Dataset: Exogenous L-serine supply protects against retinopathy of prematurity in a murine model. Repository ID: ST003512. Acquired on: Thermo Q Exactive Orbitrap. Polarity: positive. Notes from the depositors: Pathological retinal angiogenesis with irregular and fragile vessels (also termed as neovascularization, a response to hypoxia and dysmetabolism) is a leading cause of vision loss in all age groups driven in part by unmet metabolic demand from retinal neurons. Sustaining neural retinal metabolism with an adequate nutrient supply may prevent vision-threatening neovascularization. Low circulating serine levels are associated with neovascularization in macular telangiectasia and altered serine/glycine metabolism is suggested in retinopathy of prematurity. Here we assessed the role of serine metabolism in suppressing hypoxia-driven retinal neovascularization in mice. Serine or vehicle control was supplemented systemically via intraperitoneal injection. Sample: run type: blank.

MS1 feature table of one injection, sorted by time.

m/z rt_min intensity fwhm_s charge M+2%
309.168 2.99 5.0e4 11 - -
181.122 2.99 4.6e4 11 - -
265.179 2.99 4.5e4 8 - -
285.997 2.99 4.5e4 10 - -
211.168 2.99 4.3e4 13 - -
184.920 2.99 4.2e4 11 - -
107.086 2.99 4.2e4 24 - -
179.106 2.99 4.0e4 17 - -
193.122 2.99 4.0e4 13 - -
297.169 2.99 3.9e4 6 - -
558.420 2.99 3.8e4 11 - -
135.117 2.99 3.7e4 15 - -
419.314 2.99 3.6e4 174 - -
217.122 2.99 3.5e4 9 - -
273.977 2.99 3.5e4 7 - -
195.137 2.99 3.3e4 11 - -
420.331 2.99 3.3e4 177 - -
326.162 2.99 3.2e4 6 - -
155.142 2.99 3.1e4 9 - -
301.215 2.99 3.0e4 9 - -
237.148 2.99 2.8e4 10 - -
223.168 2.99 2.7e4 10 - -
191.142 2.99 2.6e4 7 - -
141.091 2.99 2.6e4 33 - -
225.148 2.99 2.6e4 13 - -
184.169 2.99 2.4e4 7 - -
137.132 2.99 2.3e4 11 - -
279.231 2.99 2.2e4 17 - -
221.153 2.99 2.2e4 13 - -
84.771 2.99 1.9e4 19 - -
145.101 2.99 1.8e4 13 - -
251.200 2.99 1.5e4 16 - -
214.179 3.02 4.7e4 8 - -
122.009 3.02 4.6e4 16 - -
123.044 3.02 4.3e4 9 - -
137.060 3.02 3.7e4 6 - -
267.194 3.02 3.7e4 9 - -
269.174 3.02 3.5e4 8 - -
235.169 3.02 3.5e4 15 - -
317.210 3.02 3.5e4 8 - -
133.101 3.02 3.4e4 15 - -
303.011 3.02 3.4e4 9 - -
425.310 3.02 3.1e4 7 - -
207.137 3.02 2.8e4 11 - -
253.179 3.02 2.6e4 17 - -
292.201 3.02 2.3e4 7 - -
207.101 3.02 2.1e4 8 - -
165.127 3.02 1.8e4 11 - -
111.081 3.04 5.5e4 14 - -
187.126 3.04 4.1e4 19 - -
270.944 3.04 3.9e4 8 - -
137.096 3.04 3.6e4 31 - -
123.117 3.04 3.3e4 14 - -
163.111 3.04 3.3e4 8 - -
125.096 3.04 3.1e4 17 - -
239.163 3.04 2.9e4 10 - -
255.122 3.04 2.7e4 8 - -
209.117 3.04 2.5e4 11 - -
197.153 3.04 2.3e4 12 - -
251.163 3.04 2.1e4 21 - -
177.127 3.04 2.0e4 27 - -
170.153 3.04 1.9e4 6 - -
344.206 3.04 1.9e4 6 - -
207.056 3.06 4.2e4 8 - -
200.164 3.06 3.9e4 10 - -
109.065 3.06 3.7e4 25 - -
173.164 3.06 3.3e4 8 - -
81.070 3.06 3.1e4 38 - -
139.111 3.06 2.9e4 16 - -
197.117 3.06 2.5e4 16 - -
420.008 3.06 2.4e4 5 - -
139.075 3.06 2.2e4 26 - -
111.044 3.06 1.9e4 54 - -
177.090 3.06 1.3e4 9 - -
105.034 3.08 5.4e4 13 - -
101.060 3.08 4.2e4 23 - -
356.046 3.08 3.4e4 8 - -
173.080 3.08 3.1e4 8 - -
151.111 3.08 2.8e4 36 - -
190.126 3.08 2.5e4 9 - -
269.210 3.08 2.1e4 19 - -
171.101 3.08 2.1e4 9 - -
408.168 3.08 2.0e4 5 - -
208.096 3.08 1.5e4 5 - -
460.038 3.08 1.0e4 6 - -
211.096 3.11 5.0e4 8 - -
181.064 3.11 3.8e4 6 - -
279.077 3.11 3.7e4 8 - -
343.039 3.11 2.5e4 5 - -
127.112 3.11 1.9e4 14 - -
186.148 3.11 1.5e4 16 - -
224.185 3.13 4.3e4 8 - -
224.083 3.13 3.4e4 9 - -
265.143 3.13 2.4e4 7 - -
179.063 3.13 2.2e4 7 - -
272.257 3.13 1.8e4 10 - -
247.132 3.13 1.4e4 9 - -
113.060 3.15 3.0e4 25 - -
158.081 3.15 2.5e4 8 - -
201.105 3.15 2.4e4 7 - -
255.158 3.15 2.1e4 19 - -
213.159 3.15 2.1e4 17 - -
212.019 3.15 1.7e4 7 - -
398.075 3.15 1.2e4 8 - -
135.066 3.15 9.4e3 14 - -
115.075 3.17 4.3e4 30 - -
107.070 3.17 2.9e4 28 - -
396.077 3.17 2.0e4 10 - -
158.096 3.17 2.0e4 14 - -
326.253 3.17 2.0e4 8 - -
247.961 3.17 1.7e4 9 - -
225.159 3.17 1.7e4 7 - -
180.101 3.17 9.4e3 7 - -
231.950 3.19 4.2e4 10 - -
245.965 3.19 3.8e4 9 - -
174.112 3.19 2.1e4 8 - -
167.070 3.19 1.7e4 29 - -
215.163 3.19 9.6e3 8 - -
253.932 3.19 8.5e3 5 - -
145.013 3.22 4.0e4 13 - -
230.247 3.22 3.5e4 10 - -
334.898 3.22 1.8e4 12 - -
113.096 3.22 1.7e4 13 - -
201.159 3.22 1.7e4 8 - -
198.148 3.22 1.4e4 38 - -
227.163 3.22 1.2e4 16 - -
245.138 3.22 7.5e3 8 - -
131.070 3.22 7.3e3 5 - -
257.954 3.22 6.5e3 10 - -
169.085 3.24 4.5e4 21 - -
142.122 3.24 2.6e4 37 - -
456.316 3.24 1.5e4 6 - -
383.263 3.24 1.5e4 6 - -
153.067 3.24 1.2e4 6 - -
164.107 3.24 1.2e4 9 - -
117.102 3.24 8.5e3 9 - -
154.122 3.26 3.3e4 208 - -
227.127 3.26 2.2e4 17 - -
246.242 3.26 2.2e4 9 - -
295.210 3.26 2.0e4 8 - -
151.148 3.26 1.0e4 6 - -
244.226 3.28 4.3e4 9 - -
165.091 3.28 3.8e4 13 - -
218.138 3.28 2.5e4 9 - -
283.237 3.28 1.8e4 5 - -
331.189 3.28 1.7e4 12 - -
95.049 3.28 1.7e4 26 - -
152.016 3.28 1.6e4 6 - -
210.112 3.28 1.5e4 5 - -
129.102 3.28 8.2e3 9 - -
238.914 3.28 7.4e3 8 - -
246.169 3.28 7.3e3 5 - -
144.950 3.30 4.2e4 20 - -
157.133 3.30 1.7e4 8 - -
255.921 3.30 1.7e4 7 - -
168.065 3.30 1.3e4 5 - -
116.107 3.30 1.2e4 8 - -
184.133 3.30 1.2e4 21 - -
168.101 3.30 9.6e3 9 - -
147.080 3.30 8.7e3 12 - -
473.319 3.30 8.2e3 8 - -
99.081 3.32 4.1e4 10 - -
203.127 3.32 2.4e4 5 - -
131.106 3.32 2.1e4 7 - -
187.143 3.32 1.2e4 21 - -
151.965 3.32 8.6e3 5 - -
196.884 3.32 8.4e3 16 - -
237.169 3.35 5.0e4 7 - -
343.295 3.35 4.8e4 8 - -
87.045 3.35 4.7e4 16 - -
324.845 3.35 3.8e4 20 - -
158.117 3.35 3.0e4 14 - -
185.128 3.35 2.7e4 12 - -
219.898 3.35 2.1e4 21 - -
187.003 3.35 2.0e4 16 - -
240.231 3.35 1.8e4 5 - -
149.013 3.35 1.4e4 24 - -
168.113 3.35 1.4e4 17 - -
270.315 3.35 1.3e4 22 - -
198.184 3.37 4.9e4 5 - -
144.950 3.37 4.4e4 21 - -
147.055 3.37 4.3e4 7 - -
215.978 3.37 4.2e4 9 - -
194.885 3.37 4.0e4 24 - -
398.273 3.37 3.9e4 5 - -
180.174 3.37 3.8e4 5 - -
211.132 3.37 3.7e4 16 - -
151.123 3.37 3.5e4 198 - -
155.106 3.37 3.4e4 18 - -
325.221 3.37 3.1e4 9 - -
322.846 3.37 3.0e4 20 - -
156.076 3.37 2.9e4 16 - -
277.179 3.37 2.8e4 7 - -
89.035 3.37 2.6e4 17 - -
201.111 3.37 2.6e4 8 - -
229.143 3.37 2.5e4 26 - -
154.097 3.37 2.5e4 20 - -
170.092 3.37 2.3e4 10 - -
195.087 3.37 2.2e4 9 - -
137.071 3.37 2.2e4 10 - -
